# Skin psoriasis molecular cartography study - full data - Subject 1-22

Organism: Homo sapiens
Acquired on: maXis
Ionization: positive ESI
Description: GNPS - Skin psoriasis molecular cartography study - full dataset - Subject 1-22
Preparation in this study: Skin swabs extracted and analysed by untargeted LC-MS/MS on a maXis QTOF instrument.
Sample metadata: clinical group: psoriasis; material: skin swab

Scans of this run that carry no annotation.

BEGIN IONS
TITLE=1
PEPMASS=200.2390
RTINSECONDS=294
140.960 3
143.109 13
155.974 6
181.122 10
181.158 6
200.240 100
END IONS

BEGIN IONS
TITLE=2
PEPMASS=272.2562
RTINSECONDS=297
151.145 69
161.127 82
231.134 100
253.204 100
254.190 100
254.258 100
255.226 53
257.083 53
262.059 69
END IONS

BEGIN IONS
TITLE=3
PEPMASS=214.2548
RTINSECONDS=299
131.925 12
179.142 4
185.082 6
192.950 3
214.253 100
END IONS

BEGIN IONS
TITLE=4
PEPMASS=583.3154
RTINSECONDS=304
135.103 7
214.125 6
230.246 6
373.238 7
380.211 6
395.208 8
409.227 8
423.207 7
581.299 11
583.311 100
END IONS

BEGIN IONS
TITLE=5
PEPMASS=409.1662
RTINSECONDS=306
149.132 6
180.100 7
181.088 6
257.179 7
269.127 6
281.141 6
293.210 6
355.219 6
407.246 12
409.163 100
END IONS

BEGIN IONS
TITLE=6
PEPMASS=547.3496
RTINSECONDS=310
189.110 39
227.137 26
245.139 24
357.228 23
359.245 61
387.240 100
388.238 23
529.340 47
545.352 38
547.357 59
END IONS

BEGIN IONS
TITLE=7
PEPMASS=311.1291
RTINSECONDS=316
97.064 11
136.107 9
179.129 11
179.168 8
203.183 15
214.971 15
294.151 8
295.221 10
309.197 9
311.127 100
END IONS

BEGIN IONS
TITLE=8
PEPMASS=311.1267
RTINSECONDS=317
81.070 14
111.079 18
125.099 12
142.942 12
153.140 13
169.133 17
185.117 12
293.215 25
309.203 19
311.127 100
END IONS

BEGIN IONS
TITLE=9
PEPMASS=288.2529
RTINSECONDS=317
106.086 39
120.960 17
157.098 8
226.134 9
227.211 20
233.228 12
248.145 8
270.249 12
271.243 9
288.256 100
END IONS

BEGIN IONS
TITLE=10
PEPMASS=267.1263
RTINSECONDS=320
109.070 71
119.048 79
123.119 100
142.102 58
196.049 51
209.083 51
221.152 75
231.212 67
249.123 54
265.180 54
END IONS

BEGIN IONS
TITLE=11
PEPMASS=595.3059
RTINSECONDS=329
189.113 10
204.146 10
305.156 10
311.124 14
335.156 10
381.183 10
407.219 17
423.198 11
593.336 18
595.305 100
END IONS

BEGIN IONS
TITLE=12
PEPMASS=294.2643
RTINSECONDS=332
113.059 15
133.086 11
151.098 45
152.100 19
153.117 13
200.113 12
215.200 14
221.118 12
230.125 14
277.237 100
END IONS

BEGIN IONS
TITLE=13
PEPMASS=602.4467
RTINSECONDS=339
133.087 26
177.119 13
189.118 20
215.206 15
307.188 9
393.219 9
399.237 24
400.247 10
585.424 43
602.453 100
END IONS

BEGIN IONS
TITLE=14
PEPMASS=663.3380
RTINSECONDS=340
117.092 8
167.041 6
215.128 6
225.008 6
227.129 5
249.114 15
437.207 8
475.238 22
661.380 11
663.335 100
END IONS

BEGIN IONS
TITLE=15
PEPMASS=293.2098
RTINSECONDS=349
95.083 9
109.101 8
111.115 8
176.149 6
253.218 6
257.209 6
275.218 8
291.185 24
291.232 6
293.208 100
END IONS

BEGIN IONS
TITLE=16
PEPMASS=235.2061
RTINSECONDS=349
97.061 10
108.084 7
113.100 19
121.102 14
133.096 19
147.117 23
191.181 24
193.138 18
217.201 20
235.203 100
END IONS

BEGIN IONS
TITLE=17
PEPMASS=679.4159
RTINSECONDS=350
255.180 5
279.119 5
367.246 7
477.308 8
487.379 5
491.311 5
492.327 6
637.311 4
677.347 9
679.413 100
END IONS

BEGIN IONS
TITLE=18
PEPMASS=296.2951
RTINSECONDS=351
153.198 8
159.112 5
181.086 12
220.215 11
239.239 11
241.994 4
294.211 8
296.298 100
END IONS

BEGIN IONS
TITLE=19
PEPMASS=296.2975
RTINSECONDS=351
109.104 6
111.009 5
111.116 4
113.065 5
136.120 5
196.865 5
207.144 5
217.193 5
277.210 4
296.296 100
END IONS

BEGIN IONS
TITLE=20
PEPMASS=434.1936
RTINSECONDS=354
165.129 16
217.034 16
233.203 17
241.150 19
331.217 89
331.368 17
393.161 69
411.171 100
412.168 18
429.208 19
END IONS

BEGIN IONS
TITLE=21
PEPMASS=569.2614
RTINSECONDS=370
213.113 8
233.071 10
267.116 8
371.234 8
445.290 11
489.319 34
490.327 13
553.334 8
567.302 11
569.270 100
END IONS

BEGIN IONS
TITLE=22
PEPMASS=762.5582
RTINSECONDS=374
133.086 37
177.111 24
283.021 9
483.364 20
682.386 8
701.346 11
746.540 9
759.425 8
760.308 8
762.558 100
END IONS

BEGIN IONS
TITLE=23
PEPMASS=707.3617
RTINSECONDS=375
131.069 1
177.112 1
587.415 7
588.417 3
605.425 2
606.434 1
607.428 3
627.468 4
628.469 2
707.365 100
END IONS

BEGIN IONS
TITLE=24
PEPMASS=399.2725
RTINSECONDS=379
85.100 7
179.179 8
198.135 7
226.222 7
261.101 7
283.167 7
296.289 20
309.275 8
351.201 10
399.269 100
END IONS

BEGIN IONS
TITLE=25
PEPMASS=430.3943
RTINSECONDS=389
103.037 4
285.180 4
309.281 5
311.296 100
312.304 18
313.308 6
325.328 12
341.286 4
346.347 4
430.390 77
END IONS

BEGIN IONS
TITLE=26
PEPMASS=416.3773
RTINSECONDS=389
114.093 4
132.103 13
157.085 3
236.209 3
243.169 3
271.152 10
311.299 43
312.294 6
333.220 3
416.373 100
END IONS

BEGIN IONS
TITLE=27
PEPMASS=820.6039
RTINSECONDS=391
89.059 24
133.087 14
166.095 8
177.113 27
185.096 9
275.224 8
283.262 7
309.203 7
482.409 7
820.596 100
END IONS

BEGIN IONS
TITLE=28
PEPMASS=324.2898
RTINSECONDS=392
86.028 100
133.104 82
247.240 49
306.293 60
307.206 54
307.266 58
END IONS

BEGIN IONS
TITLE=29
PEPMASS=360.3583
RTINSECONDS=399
99.120 5
121.069 5
177.111 4
195.119 11
247.047 3
268.298 24
269.051 5
269.306 4
279.238 6
360.362 100
END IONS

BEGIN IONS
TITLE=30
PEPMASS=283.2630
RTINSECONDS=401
83.084 25
97.097 5
107.087 27
191.182 22
215.115 21
226.221 30
240.243 28
248.120 20
283.260 100
END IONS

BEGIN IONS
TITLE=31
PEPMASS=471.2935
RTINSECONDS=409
81.034 4
85.102 5
89.063 4
109.064 4
155.101 5
195.122 16
391.343 100
392.349 18
469.314 5
471.291 5
END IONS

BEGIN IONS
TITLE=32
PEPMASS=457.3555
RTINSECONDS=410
127.008 6
167.148 6
173.136 7
177.110 10
245.220 9
285.224 4
413.169 5
436.167 6
440.357 5
457.352 100
END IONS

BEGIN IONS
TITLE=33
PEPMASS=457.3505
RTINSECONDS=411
89.064 8
109.104 7
269.222 7
277.267 7
303.227 7
337.279 8
361.317 7
441.329 8
452.325 8
457.351 100
END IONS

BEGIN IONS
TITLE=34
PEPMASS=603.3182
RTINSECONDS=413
121.099 5
133.088 4
137.133 7
284.260 5
285.126 4
311.295 6
483.365 7
523.364 5
601.421 5
603.317 100
END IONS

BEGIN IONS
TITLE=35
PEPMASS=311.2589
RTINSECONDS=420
83.089 100
111.116 81
157.104 74
187.172 61
217.211 98
293.303 58
307.213 55
END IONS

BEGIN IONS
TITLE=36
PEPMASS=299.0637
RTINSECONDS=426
225.046 29
226.047 17
248.996 18
256.261 20
281.032 18
281.072 14
282.042 14
283.055 14
284.029 27
299.065 100
END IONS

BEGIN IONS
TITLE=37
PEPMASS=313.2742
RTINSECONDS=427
225.045 4
248.988 7
257.249 8
266.998 10
281.047 5
283.030 13
299.064 43
300.065 10
301.061 7
313.274 100
END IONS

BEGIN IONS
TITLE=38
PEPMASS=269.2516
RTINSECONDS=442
107.085 86
115.076 76
130.127 74
143.104 74
157.124 75
163.152 36
171.136 55
211.202 55
229.214 38
251.242 100
END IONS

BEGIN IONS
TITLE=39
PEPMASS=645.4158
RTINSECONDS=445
143.081 9
171.009 8
237.216 7
255.055 9
283.269 9
319.145 8
365.333 8
456.330 9
587.418 13
645.420 100
END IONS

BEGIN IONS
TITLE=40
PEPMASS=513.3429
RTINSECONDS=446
103.050 6
123.115 5
229.181 5
245.240 5
275.113 7
293.209 4
326.252 5
420.208 5
445.329 4
513.339 100
END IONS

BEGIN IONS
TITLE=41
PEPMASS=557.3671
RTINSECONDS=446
124.086 10
139.114 7
163.096 6
261.117 7
265.145 6
275.101 6
311.298 21
312.306 7
319.141 15
557.370 100
END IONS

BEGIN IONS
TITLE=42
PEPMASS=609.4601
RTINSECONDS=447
127.077 4
177.109 4
232.055 3
283.263 100
284.265 15
285.271 5
354.219 3
559.296 4
607.412 5
609.459 17
END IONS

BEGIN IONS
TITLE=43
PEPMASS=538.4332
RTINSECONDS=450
283.264 100
284.265 14
285.270 2
521.409 21
522.415 7
535.355 2
536.368 2
538.428 17
END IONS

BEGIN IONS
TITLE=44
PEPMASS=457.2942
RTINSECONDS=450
183.134 1
203.133 1
315.144 1
331.158 2
375.360 2
455.271 10
455.333 45
457.293 100
END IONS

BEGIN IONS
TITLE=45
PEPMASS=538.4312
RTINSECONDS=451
89.060 6
96.088 2
168.036 3
283.264 100
284.267 19
521.398 13
522.406 6
535.354 7
536.349 8
538.428 16
END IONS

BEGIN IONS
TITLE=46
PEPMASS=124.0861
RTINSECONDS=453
123.118 14
124.045 11
124.088 100
END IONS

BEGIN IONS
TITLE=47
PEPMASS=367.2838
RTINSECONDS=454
107.089 3
157.106 4
223.218 3
237.104 3
277.211 3
295.152 3
333.281 3
351.175 3
365.267 10
367.282 100
END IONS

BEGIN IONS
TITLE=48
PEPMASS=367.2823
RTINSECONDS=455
95.052 9
153.159 7
227.091 6
292.204 4
351.286 7
365.146 7
367.283 100
END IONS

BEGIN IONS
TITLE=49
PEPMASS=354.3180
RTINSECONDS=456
95.017 10
99.060 13
113.077 8
131.092 21
313.294 20
314.291 9
331.303 100
332.309 19
333.311 10
354.321 94
END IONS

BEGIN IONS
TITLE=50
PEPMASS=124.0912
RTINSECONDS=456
124.036 13
124.087 100
END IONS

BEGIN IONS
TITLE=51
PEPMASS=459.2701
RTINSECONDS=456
177.165 3
189.123 3
315.160 3
441.357 3
456.271 5
456.327 3
456.358 5
457.292 41
457.374 3
459.270 100
END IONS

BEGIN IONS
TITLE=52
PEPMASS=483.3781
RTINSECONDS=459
97.066 8
123.037 8
125.096 13
188.117 9
189.127 7
241.118 8
263.166 7
413.297 8
481.351 43
483.373 100
END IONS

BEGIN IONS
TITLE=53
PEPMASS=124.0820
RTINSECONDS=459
107.064 100
END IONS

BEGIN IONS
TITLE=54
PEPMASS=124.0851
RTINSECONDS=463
107.058 5
113.826 2
124.088 100
END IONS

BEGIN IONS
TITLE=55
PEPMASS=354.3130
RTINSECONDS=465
95.015 9
99.065 11
107.056 5
115.058 5
131.088 13
313.294 16
331.306 100
332.306 17
333.309 7
349.319 14
END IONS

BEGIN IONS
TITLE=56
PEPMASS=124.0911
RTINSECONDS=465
123.109 6
124.038 14
124.088 100
124.190 2
END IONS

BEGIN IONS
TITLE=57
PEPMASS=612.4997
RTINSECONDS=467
89.059 13
101.064 16
177.107 19
283.267 17
313.307 13
425.342 16
595.469 16
596.423 15
609.402 15
612.497 100
END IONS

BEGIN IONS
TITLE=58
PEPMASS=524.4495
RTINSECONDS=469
111.119 30
151.109 35
235.167 31
311.298 48
333.236 37
467.357 43
507.427 100
508.422 72
521.390 58
524.443 100
END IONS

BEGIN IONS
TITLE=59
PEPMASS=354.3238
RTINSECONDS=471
101.081 12
215.184 9
229.196 8
295.271 7
311.131 7
313.294 20
331.304 77
332.307 32
349.309 9
354.319 100
END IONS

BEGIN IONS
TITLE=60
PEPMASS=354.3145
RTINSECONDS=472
131.091 11
147.083 13
226.957 11
313.299 14
314.297 21
331.303 100
332.316 22
333.298 9
349.315 14
354.318 83
END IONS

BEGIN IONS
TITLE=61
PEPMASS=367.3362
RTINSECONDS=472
95.084 36
97.103 18
123.116 13
127.107 17
133.099 33
159.115 24
199.146 16
201.159 15
247.245 16
367.340 100
END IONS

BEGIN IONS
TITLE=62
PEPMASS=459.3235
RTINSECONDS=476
152.066 14
186.078 11
233.193 12
242.033 14
275.208 17
419.318 10
441.376 14
457.298 20
457.354 12
459.330 100
END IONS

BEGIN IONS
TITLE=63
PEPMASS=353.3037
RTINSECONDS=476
100.061 14
101.044 18
101.054 20
140.083 16
163.116 14
313.298 29
331.308 100
332.310 29
351.183 15
353.307 90
END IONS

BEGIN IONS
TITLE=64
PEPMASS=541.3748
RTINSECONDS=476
189.117 7
207.094 7
211.134 9
283.031 8
285.239 6
292.301 8
307.198 8
423.352 7
524.397 8
541.370 100
END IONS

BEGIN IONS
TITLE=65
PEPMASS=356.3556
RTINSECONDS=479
90.093 23
97.099 15
199.157 12
284.295 43
313.294 24
314.294 18
331.305 100
332.302 19
333.301 12
354.319 43
END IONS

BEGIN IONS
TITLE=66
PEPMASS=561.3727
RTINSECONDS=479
177.122 7
234.110 6
237.123 6
249.118 13
349.262 7
350.284 6
380.194 7
392.273 7
559.412 11
561.373 100
END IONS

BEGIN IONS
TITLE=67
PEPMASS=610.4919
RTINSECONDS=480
101.062 3
155.140 3
281.187 3
311.294 100
312.296 20
313.309 3
483.376 3
545.435 3
593.468 9
610.490 35
END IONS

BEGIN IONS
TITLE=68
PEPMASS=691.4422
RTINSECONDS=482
209.078 16
297.134 4
435.197 10
437.226 11
505.350 16
506.362 5
653.463 6
689.467 18
689.510 9
691.438 100
END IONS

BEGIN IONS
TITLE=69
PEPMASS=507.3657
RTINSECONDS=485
122.089 4
138.096 7
175.081 5
251.130 8
254.213 6
284.016 7
311.293 24
327.363 7
505.348 5
507.367 100
END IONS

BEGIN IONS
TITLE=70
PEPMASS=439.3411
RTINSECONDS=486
97.062 2
149.137 3
165.133 3
165.166 3
191.145 3
234.197 3
259.206 3
314.302 3
437.338 7
439.346 100
END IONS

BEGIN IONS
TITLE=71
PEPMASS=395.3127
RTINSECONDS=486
95.085 7
123.043 9
161.128 8
179.141 9
227.127 9
253.260 12
337.183 9
393.256 7
393.285 8
395.316 100
END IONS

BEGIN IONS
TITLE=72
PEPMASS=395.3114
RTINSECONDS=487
95.050 11
95.089 10
117.090 15
123.081 7
161.131 7
239.094 8
247.140 6
280.166 6
365.313 9
395.313 100
END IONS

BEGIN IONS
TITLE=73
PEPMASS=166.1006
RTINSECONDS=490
85.043 7
120.084 8
123.096 6
124.086 11
124.146 2
149.023 8
150.062 5
166.098 100
END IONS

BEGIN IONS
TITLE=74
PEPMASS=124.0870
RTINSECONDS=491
116.976 5
124.088 100
END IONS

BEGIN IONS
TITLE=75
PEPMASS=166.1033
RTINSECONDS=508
123.084 31
124.087 100
END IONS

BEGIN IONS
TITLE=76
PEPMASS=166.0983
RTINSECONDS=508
124.085 27
125.082 7
137.061 8
166.098 100
END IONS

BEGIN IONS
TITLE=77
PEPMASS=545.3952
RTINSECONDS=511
120.086 3
124.084 3
185.113 9
185.141 3
186.115 3
265.082 31
405.236 18
406.240 7
543.399 3
545.395 100
END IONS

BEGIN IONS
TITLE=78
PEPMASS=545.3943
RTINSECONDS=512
185.116 6
233.179 3
265.084 23
266.085 3
405.240 22
406.235 3
406.261 2
441.297 2
543.403 3
545.396 100
END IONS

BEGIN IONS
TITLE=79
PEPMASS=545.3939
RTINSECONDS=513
127.148 2
137.051 1
185.114 9
265.082 34
266.086 5
267.091 3
289.180 1
405.239 35
406.242 10
545.394 100
END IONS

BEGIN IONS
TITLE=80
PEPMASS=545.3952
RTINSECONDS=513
123.044 1
124.087 1
185.115 8
265.081 21
266.082 2
405.237 26
406.241 5
543.238 1
543.415 1
545.394 100
END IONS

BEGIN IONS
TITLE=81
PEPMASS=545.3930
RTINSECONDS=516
185.116 6
186.120 1
247.067 1
265.082 20
266.082 2
405.238 19
406.239 4
545.395 100
END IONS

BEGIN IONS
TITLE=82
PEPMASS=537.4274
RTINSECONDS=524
243.100 48
263.252 21
280.260 49
298.274 20
383.257 47
384.257 16
397.274 42
519.388 21
535.403 23
537.431 100
END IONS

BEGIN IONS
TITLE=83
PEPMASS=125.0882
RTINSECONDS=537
83.057 6
85.041 7
125.086 100
END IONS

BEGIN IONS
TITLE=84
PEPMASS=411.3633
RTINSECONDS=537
99.079 7
109.104 7
164.158 11
181.079 9
279.166 8
313.295 7
395.374 13
409.148 16
409.368 9
411.367 100
END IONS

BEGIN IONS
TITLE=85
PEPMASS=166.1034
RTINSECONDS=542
84.063 23
124.088 100
125.070 19
147.088 8
END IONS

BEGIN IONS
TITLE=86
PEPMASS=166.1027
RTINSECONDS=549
107.061 14
124.085 100
125.081 10
149.082 11
151.013 7
END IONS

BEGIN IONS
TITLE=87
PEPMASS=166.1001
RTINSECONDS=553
107.941 3
124.088 13
125.079 11
148.084 5
151.013 3
166.097 100
END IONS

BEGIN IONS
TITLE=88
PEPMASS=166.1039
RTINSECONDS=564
84.045 38
124.087 100
125.066 26
END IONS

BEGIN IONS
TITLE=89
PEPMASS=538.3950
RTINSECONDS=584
194.128 3
226.950 2
246.810 2
282.281 6
308.805 2
369.210 2
371.165 3
401.286 2
463.265 3
538.396 100
END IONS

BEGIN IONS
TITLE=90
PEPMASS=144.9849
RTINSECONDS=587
85.043 5
103.046 9
103.951 6
104.049 15
117.982 9
121.965 62
122.968 11
131.962 13
144.983 100
END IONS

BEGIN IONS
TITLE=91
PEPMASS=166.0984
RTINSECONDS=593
124.086 39
124.140 3
132.986 4
166.099 100
END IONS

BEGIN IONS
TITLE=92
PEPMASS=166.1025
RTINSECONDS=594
84.042 3
124.085 6
125.070 12
138.102 4
148.085 9
166.099 100
END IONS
